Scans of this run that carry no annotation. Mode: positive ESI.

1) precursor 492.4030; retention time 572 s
**s [above 50% of base peak]** 492.4069
**m [10-50%]** 119.0858, 133.0804, 149.0220, 254.2793, 271.1999, 305.3373, 363.1703, 392.7246
**w [below 10%]** 87.0409, 109.0937, 130.9995, 147.1207, 168.0870, 185.1185, 243.0981, 253.0319, 295.2343, 300.7419, 302.2087, 321.1755, 375.1436, 436.3653, 441.3653, 455.6659, 475.8971, 490.2359, 490.6849

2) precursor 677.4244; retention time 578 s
**s [above 50% of base peak]** 677.4243
**m [10-50%]** 279.0886, 505.2773, 607.3906, 617.4015, 618.4064
**w [below 10%]** 184.0706, 207.1000, 235.1005, 251.0972, 278.1524, 297.0977, 298.1036, 299.0975, 393.1411, 449.3525, 495.2645, 506.2817, 551.3286, 562.3344, 565.3030, 566.3078, 608.3967, 619.4099, 621.3555, 663.4488, 674.4605, 675.4573

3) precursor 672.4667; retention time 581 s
**s [above 50% of base peak]** 279.0847, 297.0975
**m [10-50%]** 189.0889, 207.1006, 217.0896, 233.0811, 235.0946, 236.1250, 246.1485, 251.0882, 252.0899, 261.0761, 274.1390, 280.0895, 298.0978, 336.1388, 353.1595, 477.3127, 670.4214, 672.4619
**w [below 10%]** 126.0571, 132.1004, 133.0847, 169.0467, 188.0833, 336.1458, 465.2886, 559.2856

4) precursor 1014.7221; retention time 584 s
**s [above 50% of base peak]** 560.3930
**m [10-50%]** 477.3202, 478.3224, 558.3745, 561.3929, 563.3520
**w [below 10%]** 87.0410, 118.0879, 171.0614, 203.1248, 236.1276, 247.1691, 262.2111, 304.2928, 366.2624, 458.0242, 496.8027, 512.6833, 519.9781, 556.4702, 560.1638, 562.4556, 564.3630, 565.3870, 679.5024, 754.5345, 756.5400, 772.0649

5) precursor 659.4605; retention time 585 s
**s [above 50% of base peak]** 659.4609
**m [10-50%]** 269.1496, 353.2071, 465.3322, 547.3370, 599.4398, 600.4396
**w [below 10%]** 150.0843, 184.0697, 191.1037, 223.1432, 270.1515, 297.1365, 333.1455, 334.1260, 354.2154, 358.2547, 381.2711, 417.2662, 423.2139, 443.3159, 463.2783, 487.3153, 548.3342, 577.4567, 578.4522, 639.4842, 657.4968

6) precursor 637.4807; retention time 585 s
**s [above 50% of base peak]** 251.1395, 269.1494, 289.1895, 317.1858, 335.1976, 353.2067, 363.2640, 381.2733, 441.2961
**m [10-50%]** 205.1309, 205.1704, 216.1359, 223.1423, 234.1467, 252.1240, 280.1525, 296.1543, 298.1633, 311.1634, 335.2720, 395.2894, 423.2863, 465.3298, 477.3156, 553.4204, 577.4575, 578.4574, 637.4825

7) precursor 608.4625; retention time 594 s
**s [above 50% of base peak]** 276.1602
**m [10-50%]** 117.0641, 124.1165, 133.0621, 202.1250, 203.1117, 218.1203, 220.1371, 235.1319, 241.7735, 248.1296, 258.1469, 269.2558, 277.1566, 280.1608, 283.2771, 299.3131, 304.1554, 322.1690, 336.1786, 364.1751, 382.1906, 434.2851, 478.3115, 494.3073, 511.0913, 563.5452, 606.4315

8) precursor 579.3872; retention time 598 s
**s [above 50% of base peak]** 577.3702, 579.3857
**m [10-50%]** 93.0675, 97.0934, 124.0834, 135.1166, 151.0798, 169.0862, 197.0934, 205.1558, 223.1084, 225.0844, 238.2507, 243.1264, 259.9983, 280.1777, 292.1484, 371.0779, 381.2676, 423.2083, 465.2548, 466.2514, 467.2576, 468.2575, 477.2778, 523.3430, 536.3285, 577.4380

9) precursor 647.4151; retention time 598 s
**s [above 50% of base peak]** 647.4141
**m [10-50%]** 94.9041, 113.1042, 119.0839, 146.9910, 151.1141, 157.1006, 160.0393, 163.0967, 205.1045, 221.1501, 235.1316, 236.1413, 252.2645, 281.1402, 282.1480, 283.1491, 284.2753, 292.1620, 299.1478, 408.1909, 475.2719, 535.2879, 587.3956, 588.3896, 643.9015, 645.4487, 645.5008

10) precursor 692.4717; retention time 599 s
**s [above 50% of base peak]** 632.4438, 689.5118, 692.4688
**m [10-50%]** 88.0510, 184.0727, 211.0628, 228.0865, 274.1626, 284.1465, 362.1620, 386.2180, 499.3469, 522.3243, 580.3481, 610.4648, 611.4713, 634.4694, 690.5219
**w [below 10%]** 144.0817, 262.1081, 278.1845, 292.1684, 364.2092, 442.2805, 520.3264, 550.5104, 619.3719, 633.4575

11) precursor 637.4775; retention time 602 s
**s [above 50% of base peak]** 223.1439, 465.3315
**m [10-50%]** 139.1217, 177.1082, 221.1759, 224.1443, 251.1422, 252.1224, 269.1494, 270.1562, 307.2040, 311.1574, 335.1965, 335.2651, 336.2010, 353.2061, 354.2047, 363.2598, 364.2639, 381.2745, 382.2830, 423.2843, 424.2887, 466.3300, 553.4159, 577.4587, 578.4578, 637.4754

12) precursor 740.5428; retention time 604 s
**s [above 50% of base peak]** 184.0721, 663.4963
**m [10-50%]** 185.0768, 186.0754, 338.2771, 379.2255, 491.3491, 551.3693, 664.5005
**w [below 10%]** 101.0576, 146.9825, 187.0883, 191.1825, 229.1221, 249.1569, 272.1599, 311.1762, 361.2734, 407.1225, 492.3904, 551.5070, 552.5065, 601.5222, 602.5189, 603.5289, 667.4821, 683.5008, 725.5626

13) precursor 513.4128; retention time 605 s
**s [above 50% of base peak]** 513.4125
**w [below 10%]** 55.0792, 81.0837, 89.0611, 123.1130, 142.9383, 146.9351, 175.0729, 203.1502, 212.2340, 219.2030, 221.1823, 223.1622, 228.0492, 228.0853, 247.2566, 255.2439, 280.8698, 283.2712, 318.8002, 323.2272, 344.2105, 381.8029, 383.3426, 407.8770, 419.4194, 503.6850, 511.3948

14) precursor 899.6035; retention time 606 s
**s [above 50% of base peak]** 899.6001
**m [10-50%]** 219.1742
**w [below 10%]** 86.9574, 87.0419, 102.1141, 103.8733, 117.0854, 125.0816, 177.9965, 205.1268, 220.1799, 231.0971, 327.1233, 351.1301, 370.3727, 389.1946, 404.1861, 428.2750, 429.1722, 465.2243, 537.2667, 639.4234, 712.4909, 714.4501, 808.1631, 823.1108, 858.5585, 893.0062

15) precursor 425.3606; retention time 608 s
**s [above 50% of base peak]** 425.3624
**w [below 10%]** 83.0574, 105.0681, 107.0848, 130.1521, 139.0720, 207.1348, 217.2002, 229.1491, 239.1500, 240.0793, 259.2834, 290.2109, 301.8251, 303.1527, 315.2958, 315.7089, 365.9103, 386.3724, 392.8504, 413.2297, 414.4873, 419.2685, 421.1715

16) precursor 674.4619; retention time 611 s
**s [above 50% of base peak]** 294.1372, 674.4631
**m [10-50%]** 79.0522, 151.0696, 165.1693, 167.0756, 169.0462, 184.0678, 213.1383, 222.1262, 229.1671, 230.1160, 239.0910, 250.1425, 251.1445, 255.0849, 266.1337, 276.1235, 293.1663, 295.1313, 335.2153, 391.2856, 421.2516, 423.2586, 477.3194, 614.4365, 671.4445, 672.4706

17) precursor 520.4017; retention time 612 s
**s [above 50% of base peak]** 250.1442
**m [10-50%]** 190.1190, 191.1057, 232.1296, 251.1460, 278.1351, 296.1529, 408.2731, 409.2775
**w [below 10%]** 119.0512, 124.0700, 149.0901, 150.1015, 152.1052, 163.1131, 179.0725, 184.0734, 192.1392, 209.1191, 232.1522, 237.1063, 242.0672, 243.1168, 267.1546, 279.1326, 296.2498, 407.2367, 487.3224

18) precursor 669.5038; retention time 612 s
**s [above 50% of base peak]** 250.1436, 251.0916, 294.1339
**m [10-50%]** 101.0685, 135.1154, 156.0755, 175.1046, 205.0836, 209.1352, 228.0814, 239.2394, 251.1450, 265.2748, 266.1394, 269.1055, 295.1372, 306.2074, 309.1494, 311.2886, 312.1414, 325.1714, 382.2227, 396.2718, 456.2919, 457.2951, 471.3463, 610.4601, 611.4603

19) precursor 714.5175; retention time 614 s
**s [above 50% of base peak]** 184.0720, 262.2547, 307.0837
**m [10-50%]** 87.0113, 123.0690, 186.0937, 189.0859, 223.0917, 233.0810, 235.0958, 251.0905, 261.0771, 263.1013, 265.0665, 267.0866, 269.1060, 279.0915, 285.0974, 297.1048, 308.0855, 325.0872, 325.1757, 326.0965, 381.1575, 391.2924, 401.3359, 577.5063, 610.4761

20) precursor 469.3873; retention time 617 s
**s [above 50% of base peak]** 469.3877
**m [10-50%]** 96.9192, 121.0268, 121.1033, 168.0410, 197.0767, 217.0661, 230.2072, 244.2654, 256.2617, 341.2744, 358.2555, 408.3517
**w [below 10%]** 151.0066, 217.1305, 218.9886, 254.2528, 269.0736, 270.0919, 271.1678, 301.8121, 333.2033, 411.3217, 433.2933

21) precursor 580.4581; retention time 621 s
**s [above 50% of base peak]** 225.0735
**m [10-50%]** 119.0858, 133.0629, 135.0830, 142.9386, 143.0764, 161.0605, 179.0705, 181.0803, 189.0484, 190.0984, 190.1216, 207.0668, 216.0971, 220.0941, 221.1352, 222.2330, 236.1255, 238.1031, 257.2295, 262.1140, 264.1210, 280.1041, 281.1292, 282.3276, 395.3645, 397.2284, 497.2880

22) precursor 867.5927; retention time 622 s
**s [above 50% of base peak]** 390.1915
**m [10-50%]** 99.0816, 101.0688, 115.0765, 119.0619, 173.1501, 184.0719, 247.0501, 347.9860, 372.1830, 372.2497, 373.1761, 374.1891, 391.1895, 428.2381, 429.2300, 432.2063, 446.2543, 450.2081, 489.2721, 506.2676, 506.3739, 562.3432, 619.3860, 783.5865, 791.5786, 809.5314, 865.6035

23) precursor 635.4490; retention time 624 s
**s [above 50% of base peak]** 633.4319, 635.4511
**m [10-50%]** 87.0390, 107.0436, 117.0853, 173.1484, 176.1369, 195.0858, 196.0699, 219.1438, 255.2785, 264.0454, 289.2362, 291.2076, 297.0504, 301.1587, 306.0494, 396.9782, 409.1798, 419.2356, 445.3032, 480.3778, 521.0248, 521.2991, 522.3019, 523.3292, 524.3179, 632.4482

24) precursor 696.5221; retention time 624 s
**s [above 50% of base peak]** 320.1494
**m [10-50%]** 256.1323, 302.1373, 321.1512, 376.2119, 394.2216
**w [below 10%]** 228.1387, 229.1419, 246.1498, 247.1545, 252.0911, 257.1353, 265.1093, 274.1430, 275.1464, 284.1309, 292.1526, 293.1602, 303.1440, 321.1895, 322.1561, 338.1539, 339.1783, 394.2619, 395.2218, 506.3395, 633.4415, 640.4525

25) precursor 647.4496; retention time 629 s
**s [above 50% of base peak]** 647.4512
**m [10-50%]** 164.9194, 181.0439, 474.2122, 519.3748, 535.3226, 645.4647
**w [below 10%]** 124.0834, 148.0845, 151.0914, 161.1300, 174.7891, 182.0456, 183.1012, 253.0670, 253.1429, 254.0783, 282.2845, 297.2773, 326.2115, 337.2721, 423.2446, 431.2801, 477.3037, 517.3127, 519.4483, 535.3895, 589.4463

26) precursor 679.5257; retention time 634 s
**s [above 50% of base peak]** 279.1318, 391.2592
**m [10-50%]** 88.1106, 115.0701, 177.1119, 232.1379, 251.1437, 252.1290, 306.1313, 311.1516, 323.8385, 335.1919, 347.1819, 353.2054, 371.2085, 392.2636, 409.2669, 437.3330, 455.2784, 465.3388, 521.3961, 522.3904, 567.4081, 595.4713, 614.4279, 675.5281, 677.4120, 679.5261

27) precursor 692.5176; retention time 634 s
**s [above 50% of base peak]** 320.1489
**m [10-50%]** 101.0693, 102.0700, 117.0909, 126.0060, 184.0759, 203.1870, 230.1915, 256.1324, 269.1041, 274.1398, 275.1508, 284.1273, 287.2051, 292.1506, 304.1262, 309.1339, 311.2899, 322.1273, 338.1666, 376.2129, 395.1865, 516.3262, 552.5424, 577.3306, 679.5197, 689.4600, 690.4650

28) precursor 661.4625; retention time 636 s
**s [above 50% of base peak]** 661.4633
**m [10-50%]** 118.0855, 174.1270, 405.2909, 489.2869, 490.3494
**w [below 10%]** 88.0564, 101.0701, 117.0896, 125.0792, 137.0933, 175.1331, 287.0764, 290.2003, 341.2033, 377.3638, 405.2220, 439.2164, 449.3391, 492.3234, 508.3532, 517.3557, 529.2514, 604.9846, 607.3729, 653.6764, 659.4411, 659.5358

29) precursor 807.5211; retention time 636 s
**s [above 50% of base peak]** 184.0700, 807.5217
**m [10-50%]** 87.0400, 146.9811, 175.1304, 203.1224, 207.9998, 266.2107, 361.2780, 362.1624, 377.2519, 396.1586, 441.2574, 621.4810, 623.5078, 624.4971, 625.5060, 627.5309, 636.4354, 669.4167, 706.5387, 747.4980, 748.5096, 749.5067, 750.5665, 751.5284, 756.5328, 805.5056

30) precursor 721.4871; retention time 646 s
**s [above 50% of base peak]** 184.0728
**m [10-50%]** 105.0661, 252.2737, 267.0854, 285.0956, 324.1464, 341.1591, 719.4702, 719.5637, 721.4854
**w [below 10%]** 157.1153, 175.0751, 181.0553, 182.7945, 190.1313, 253.0675, 253.1268, 283.2837, 333.1337, 334.1504, 335.2341, 351.1575, 361.2711, 399.2634, 561.5270, 583.4956, 657.8774, 658.4741

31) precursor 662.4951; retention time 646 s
**s [above 50% of base peak]** 662.4936
**m [10-50%]** 121.0987, 124.0810, 136.1039, 173.1529, 183.1736, 223.1051, 232.1077, 282.2007, 282.2742, 298.1379, 306.1403, 359.1810, 376.2379, 380.2159, 415.2205, 420.2992, 420.3278, 438.2401, 440.2635, 470.0824, 550.3663, 551.3486, 552.3609, 557.8538, 604.4594, 659.4373, 660.4783

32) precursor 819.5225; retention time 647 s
**s [above 50% of base peak]** 819.5223
**m [10-50%]** 184.0692, 195.0041, 283.1213, 305.1075, 323.1125, 324.1138, 756.5428, 759.5043, 760.5363, 816.5573, 817.5656
**w [below 10%]** 124.0366, 146.9774, 175.1316, 198.9738, 213.1064, 265.1096, 278.1079, 281.1007, 284.1205, 295.0804, 325.1258, 362.1566, 463.2393, 635.5236, 675.6259, 757.5511

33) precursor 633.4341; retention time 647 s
**s [above 50% of base peak]** 633.4355
**m [10-50%]** 87.0408, 100.1152, 101.0662, 167.0678, 173.0977, 189.0937, 207.0645, 223.0574, 224.0620, 240.0546, 241.7886, 250.2536, 262.2494, 277.2103, 294.6878, 319.2650, 321.2429, 363.1927, 409.1876, 443.2378, 467.2975, 521.3071, 522.3160, 537.5293, 573.0265, 575.5894, 631.3916

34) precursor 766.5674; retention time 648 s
**s [above 50% of base peak]** 184.0733
**m [10-50%]** 195.0018, 577.5202, 709.4916, 727.4612
**w [below 10%]** 86.0920, 89.9167, 101.0666, 117.0875, 137.1284, 146.9832, 162.0469, 164.0035, 211.1376, 290.1363, 305.1495, 315.2851, 340.2789, 486.2252, 571.0392, 578.5182, 594.3683, 606.3059, 677.6166, 762.5850, 763.5845, 764.5977, 766.5685

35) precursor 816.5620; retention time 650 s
**s [above 50% of base peak]** 323.1122, 816.5585
**m [10-50%]** 184.0716, 208.0034, 249.1164, 281.0988, 283.1169, 287.0952, 293.1747, 305.1006, 320.1541, 324.1134, 325.1248, 343.1392, 361.1686, 379.1735, 397.1828, 398.1890, 453.2412, 454.2491, 509.3021, 754.5563, 756.5554, 759.4991, 760.4988, 813.5550, 813.7557, 814.5553

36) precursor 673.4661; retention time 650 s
**s [above 50% of base peak]** 673.4654
**m [10-50%]** 161.0798, 187.0708, 235.0964, 256.1495, 273.9827, 329.1685, 337.0904, 369.1723, 415.2483, 449.2018, 473.0084, 548.4562, 562.3395, 562.3744, 590.2463, 615.4999, 670.5744
**w [below 10%]** 117.0897, 151.1454, 204.9901, 284.8110, 293.8727, 337.2420, 425.0884, 471.2418, 561.3453, 664.1985

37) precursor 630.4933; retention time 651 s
**s [above 50% of base peak]** 239.0536, 241.0687
**m [10-50%]** 125.0193, 147.0097, 149.0571, 151.0771, 169.0471, 177.0523, 179.0310, 193.0439, 195.0632, 197.0784, 211.0654, 217.0858, 221.0432, 223.0617, 242.0774, 251.1261, 257.0679, 295.1149, 296.1262, 297.1329, 297.1683, 298.1349, 369.1873, 371.2008, 521.3071, 522.3146

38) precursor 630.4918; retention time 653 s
**s [above 50% of base peak]** 223.0593, 239.0535, 241.0711
**m [10-50%]** 134.1373, 149.0579, 151.0753, 165.0569, 169.0481, 179.0323, 179.0685, 195.0639, 197.0780, 213.0744, 221.0460, 222.0432, 224.9406, 237.1153, 240.0555, 242.0745, 251.1254, 257.0634, 270.2479, 295.1180, 297.1305, 315.1376, 369.1953, 521.3147, 523.3325

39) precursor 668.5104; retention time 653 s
**s [above 50% of base peak]** 279.0856
**m [10-50%]** 54.0789, 87.1243, 102.0679, 174.1323, 177.1039, 189.0581, 207.1020, 213.2282, 220.1000, 226.2603, 233.0820, 235.0966, 236.1003, 251.0850, 261.0727, 270.2544, 279.1260, 280.0861, 283.2639, 297.0956, 311.2933, 311.3267, 324.2211, 393.2128, 435.2845, 453.9061, 524.2743

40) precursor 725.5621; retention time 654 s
**s [above 50% of base peak]** 279.0863, 297.0982, 353.1610
**m [10-50%]** 189.0882, 207.1023, 233.0844, 235.0967, 251.0943, 280.0929, 336.1455, 354.1669, 409.2190, 542.4918, 666.4872, 722.5552, 723.5616, 725.5579
**w [below 10%]** 146.9807, 243.0660, 261.0749, 290.1418, 337.1431, 392.2001, 410.2209, 465.2817, 513.3578, 543.4893, 721.4969

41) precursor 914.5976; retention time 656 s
**s [above 50% of base peak]** 914.5920
**m [10-50%]** 59.0309, 106.0711, 124.0851, 125.0684, 172.1264, 180.0794, 209.1065, 287.2758, 308.1561, 333.0963, 351.0984, 376.1801, 378.1892, 379.1907, 400.1833, 407.1629, 408.1783, 418.1844, 438.2138, 475.2487, 481.2461, 495.3062, 534.2812, 780.5519, 840.6099, 868.0215, 911.6063

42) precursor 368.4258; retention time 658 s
**s [above 50% of base peak]** 368.4248
**m [10-50%]** 151.0038, 152.1688, 167.0088, 173.1292, 218.9675, 224.1365, 252.1283, 311.3444, 325.3309
**w [below 10%]** 156.0133, 183.9276, 300.1969, 302.0117, 324.3296

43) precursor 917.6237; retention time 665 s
**s [above 50% of base peak]** 914.5945, 915.6232, 917.6255
**m [10-50%]** 101.0672, 131.0313, 157.1351, 242.2897, 278.1479, 351.1082, 352.1181, 353.0998, 379.2202, 380.2274, 381.1529, 424.1631, 479.2071, 524.3384, 551.3328, 553.3651, 677.6584, 725.5558, 744.4392, 782.5409, 789.5667, 858.6188, 871.9727, 908.5063, 913.6389

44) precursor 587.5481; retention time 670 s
**s [above 50% of base peak]** 587.5508
**m [10-50%]** 120.9325, 155.1430, 163.1090, 254.2475, 377.1868
**w [below 10%]** 147.0146, 151.0087, 168.0689, 216.9191, 229.9473, 283.2835, 315.9669, 319.2473, 321.2074, 359.1966, 385.3455, 411.3448, 431.9195, 452.4211, 475.2927, 485.9231, 521.2567, 521.3735, 521.4791, 522.3755, 525.9053, 585.4608

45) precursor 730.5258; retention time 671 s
**s [above 50% of base peak]** 184.0725
**m [10-50%]** 146.9809, 730.5262
**w [below 10%]** 48.9370, 101.0693, 185.0784, 237.0765, 239.0938, 240.0958, 250.1447, 251.0892, 264.2717, 279.0854, 282.2505, 289.1417, 293.1758, 294.1324, 295.1358, 297.0976, 339.2869, 353.1534, 382.2262, 477.3152, 521.3791, 554.4022, 666.5268, 727.5326, 728.5200

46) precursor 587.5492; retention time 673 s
**s [above 50% of base peak]** 587.5470
**m [10-50%]** 99.0441, 132.9841, 133.0896, 147.8353, 200.0370, 216.9221, 233.0262, 249.1292, 271.2261, 299.2430, 307.2228, 328.2535, 372.2499, 448.0177, 451.3310, 453.0175, 472.3261, 521.3785, 522.3726, 561.2159, 568.4536, 585.5331
**w [below 10%]** 115.9611, 255.0089, 295.2514, 305.9976, 585.4648

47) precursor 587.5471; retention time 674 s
**s [above 50% of base peak]** 587.5468
**m [10-50%]** 104.0051, 141.0882, 155.1057, 216.9248, 226.9545, 324.3177, 327.2491, 355.2806, 452.8479
**w [below 10%]** 227.1193, 243.1536, 265.1837, 285.2842, 308.7470, 314.2693, 351.2231, 352.2260, 359.1993, 383.2176, 397.1922, 406.1200, 411.3485, 412.3777, 462.2363, 561.3002, 584.5739, 585.3450

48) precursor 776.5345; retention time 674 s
**s [above 50% of base peak]** 184.0720, 776.5336
**m [10-50%]** 131.0334, 195.0022, 196.0177, 196.9477, 222.1201, 223.0603, 263.0837, 281.2522, 285.0124, 339.2891, 429.0866, 463.2241, 495.2878, 575.4933, 597.4815, 597.5632, 598.4904, 603.5335, 629.0006, 648.4576, 661.5958, 663.4362, 664.4116, 721.4788, 773.6043, 774.5350

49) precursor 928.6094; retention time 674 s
**s [above 50% of base peak]** 928.6102
**m [10-50%]** 124.0875, 137.1097, 147.9826, 184.0767, 199.1157, 229.1460, 291.1631, 319.2791, 327.1772, 337.2311, 371.2367, 390.1932, 392.1913, 393.2088, 395.1664, 407.2384, 408.2057, 452.2094, 518.1295, 518.3151, 520.3173, 757.5535, 758.5661, 806.5588, 810.5777, 899.9697, 925.6531

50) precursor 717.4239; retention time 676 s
**s [above 50% of base peak]** 497.2791
**m [10-50%]** 151.1093, 184.0714, 193.1616, 497.3523, 498.2787, 499.2831, 538.2834, 647.4478, 717.4172
**w [below 10%]** 107.0802, 166.0820, 189.1449, 193.0111, 195.0047, 226.9434, 228.1472, 237.2193, 365.1868, 399.1344, 405.2258, 421.2228, 441.2087, 443.0520, 559.4677, 577.5363, 648.4538, 715.5114

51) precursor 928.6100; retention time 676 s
**s [above 50% of base peak]** 928.6033
**m [10-50%]** 124.0883, 261.1679, 309.0988, 390.1858, 392.1974, 395.1695, 421.1902, 451.2202, 503.3257, 756.4651, 757.5480, 782.5724, 848.6257, 925.6435, 925.7012
**w [below 10%]** 115.0696, 184.0212, 189.1203, 203.1294, 229.1391, 246.0378, 247.1741, 291.2096, 336.1539, 391.1997, 847.7153, 926.6791

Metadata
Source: Homo sapiens
Instrument: maXis
Sample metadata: time: day -71; material: sputum; clinical group: non-cystic fibrosis; method: maXis
Title: Rapid Response non-CF1
